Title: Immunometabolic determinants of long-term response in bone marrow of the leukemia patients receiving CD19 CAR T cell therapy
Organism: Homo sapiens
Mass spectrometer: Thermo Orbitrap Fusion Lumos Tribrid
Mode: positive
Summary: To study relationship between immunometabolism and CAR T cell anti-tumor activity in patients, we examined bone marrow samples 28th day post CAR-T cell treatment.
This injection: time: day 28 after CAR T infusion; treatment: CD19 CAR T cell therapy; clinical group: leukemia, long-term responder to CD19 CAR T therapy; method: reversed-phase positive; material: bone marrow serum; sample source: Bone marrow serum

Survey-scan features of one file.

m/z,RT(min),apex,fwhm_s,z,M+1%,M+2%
126.1364,5.59,9.3e5,9,-,-,-
130.9664,5.59,7.2e5,5,-,-,-
130.0079,5.60,1.9e6,3,-,-,-
243.1831,5.60,1.1e6,2,2,27,-
116.9661,5.60,8.7e5,3,-,-,-
102.0130,5.60,7.1e5,42,-,-,-
217.1047,5.61,3.2e6,12,-,-,-
173.1285,5.61,1.2e6,3,1,8,-
302.1965,5.63,3.5e6,2,1,16,-
515.2096,5.65,1.4e6,2,1,22,-
376.2330,5.65,7.7e5,3,-,-,-
140.9820,5.66,1.7e6,5,-,-,-
130.0079,5.67,1.7e6,5,-,-,-
137.9870,5.70,2.5e6,5,-,-,-
113.9636,5.70,2.3e6,17,-,-,-
126.1364,5.71,9.1e5,3,-,-,-
362.7057,5.71,7.5e5,2,-,-,-
758.2949,5.71,6.6e5,3,-,-,-
195.1227,5.72,4.1e6,18,1,9,-
243.1830,5.73,3.9e6,3,2,30,-
128.9507,5.73,1.3e6,48,-,-,-
485.3583,5.73,1.2e6,2,-,-,-
157.0835,5.73,9.9e5,3,-,-,-
240.1807,5.73,9.4e5,7,1,12,-
199.0080,5.73,8.9e5,3,-,-,-
953.1455,5.73,6.7e5,2,-,-,-
137.9869,5.74,2.2e6,5,-,-,-
529.2753,5.74,1.7e6,2,-,-,-
125.9862,5.74,1.6e6,15,-,-,-
529.0247,5.74,1.3e6,2,-,-,-
705.0304,5.74,1.1e6,2,3,98,-
197.0669,5.74,8.1e5,2,-,-,-
130.0650,5.77,4.6e6,3,1,10,-
1148.4465,5.77,4.5e6,2,1,55,-
143.0728,5.77,4.1e6,3,1,7,-
409.1868,5.77,4.0e6,2,-,-,-
491.6564,5.77,3.3e6,2,2,43,-
117.0572,5.77,3.1e6,3,1,4,-
503.6467,5.77,3.0e6,3,2,52,-
966.3391,5.77,2.7e6,2,1,46,10
